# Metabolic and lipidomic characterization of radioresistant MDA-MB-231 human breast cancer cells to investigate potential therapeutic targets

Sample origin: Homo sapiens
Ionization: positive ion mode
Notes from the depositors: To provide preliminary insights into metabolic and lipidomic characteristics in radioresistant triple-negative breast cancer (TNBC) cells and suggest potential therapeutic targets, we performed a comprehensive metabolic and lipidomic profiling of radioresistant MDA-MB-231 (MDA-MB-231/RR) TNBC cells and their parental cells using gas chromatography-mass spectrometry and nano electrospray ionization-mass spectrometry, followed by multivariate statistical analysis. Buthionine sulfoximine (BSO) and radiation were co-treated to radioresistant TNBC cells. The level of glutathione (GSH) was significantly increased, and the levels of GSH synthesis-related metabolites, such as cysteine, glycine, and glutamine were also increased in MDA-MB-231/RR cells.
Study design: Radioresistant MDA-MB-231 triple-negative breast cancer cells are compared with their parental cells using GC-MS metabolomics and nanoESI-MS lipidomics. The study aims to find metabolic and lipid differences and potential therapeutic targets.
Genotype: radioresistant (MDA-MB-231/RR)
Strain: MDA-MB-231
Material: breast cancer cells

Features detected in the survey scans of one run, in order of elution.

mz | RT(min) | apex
1037.2 | 0.24 | 2.1e4
641.5 | 0.24 | 1.9e4
822.0 | 0.24 | 1.9e4
627.4 | 0.24 | 1.8e4
1169.1 | 0.24 | 1.7e4
782.6 | 0.25 | 2.7e4
985.4 | 0.25 | 2.7e4
593.3 | 0.25 | 2.7e4
822.7 | 0.25 | 2.6e4
794.3 | 0.25 | 2.1e4
796.8 | 0.25 | 2.1e4
798.0 | 0.25 | 2.0e4
627.9 | 0.25 | 1.8e4
730.7 | 0.25 | 1.7e4
706.6 | 0.25 | 2.3e4
799.2 | 0.25 | 2.2e4
642.4 | 0.25 | 1.8e4
596.0 | 0.25 | 1.8e4
564.9 | 0.25 | 1.7e4
813.6 | 0.25 | 2.1e4
608.9 | 0.25 | 3.0e4
796.1 | 0.25 | 2.3e4
748.4 | 0.25 | 2.2e4
796.8 | 0.25 | 2.0e4
731.5 | 0.25 | 1.8e4
794.5 | 0.25 | 2.6e4
772.5 | 0.25 | 2.2e4
1015.7 | 0.25 | 2.2e4
622.3 | 0.25 | 1.8e4
778.2 | 0.25 | 1.8e4
897.6 | 0.25 | 1.7e4
1036.7 | 0.26 | 2.8e4
832.3 | 0.26 | 2.2e4
577.6 | 0.26 | 2.1e4
687.1 | 0.26 | 2.1e4
480.7 | 0.26 | 1.9e4
790.7 | 0.26 | 1.9e4
623.1 | 0.26 | 1.9e4
1036.9 | 0.26 | 1.8e4
598.3 | 0.26 | 1.7e4
594.8 | 0.26 | 3.0e4
834.3 | 0.26 | 2.3e4
504.5 | 0.26 | 2.3e4
810.3 | 0.26 | 1.9e4
610.5 | 0.26 | 3.1e4
610.1 | 0.26 | 3.0e4
585.1 | 0.26 | 2.6e4
895.9 | 0.26 | 2.3e4
611.8 | 0.26 | 2.3e4
770.4 | 0.26 | 2.1e4
772.7 | 0.26 | 2.0e4
750.3 | 0.26 | 1.9e4
792.3 | 0.26 | 1.8e4
733.6 | 0.26 | 3.1e4
1036.1 | 0.26 | 2.6e4
817.7 | 0.26 | 2.5e4
752.5 | 0.26 | 1.9e4
793.0 | 0.26 | 1.8e4
734.5 | 0.26 | 2.9e4
896.1 | 0.26 | 2.4e4
1034.8 | 0.26 | 2.0e4
577.7 | 0.26 | 2.0e4
825.7 | 0.26 | 1.9e4
826.2 | 0.26 | 1.8e4
811.8 | 0.26 | 1.8e4
522.0 | 0.26 | 1.7e4
785.5 | 0.27 | 3.1e4
817.1 | 0.27 | 2.9e4
578.3 | 0.27 | 2.9e4
805.1 | 0.27 | 2.9e4
626.9 | 0.27 | 2.2e4
816.7 | 0.27 | 2.6e4
721.5 | 0.27 | 2.5e4
624.8 | 0.27 | 2.1e4
776.6 | 0.27 | 2.0e4
598.5 | 0.27 | 1.9e4
614.1 | 0.27 | 1.8e4
563.6 | 0.27 | 1.7e4
1014.3 | 0.27 | 3.3e4
611.0 | 0.27 | 3.2e4
522.3 | 0.27 | 2.4e4
768.5 | 0.27 | 2.3e4
578.7 | 0.27 | 3.2e4
750.4 | 0.27 | 2.4e4
641.1 | 0.27 | 2.3e4
895.9 | 0.27 | 2.0e4
612.8 | 0.27 | 1.9e4
783.4 | 0.27 | 1.9e4
812.6 | 0.27 | 1.8e4
1033.8 | 0.27 | 1.7e4
1038.5 | 0.27 | 2.4e4
834.0 | 0.27 | 2.0e4
718.6 | 0.27 | 1.9e4
780.5 | 0.27 | 1.8e4
749.0 | 0.27 | 1.8e4
615.0 | 0.28 | 2.2e4
766.4 | 0.28 | 1.8e4
1038.1 | 0.28 | 1.7e4
814.9 | 0.28 | 3.0e4
613.0 | 0.28 | 2.4e4
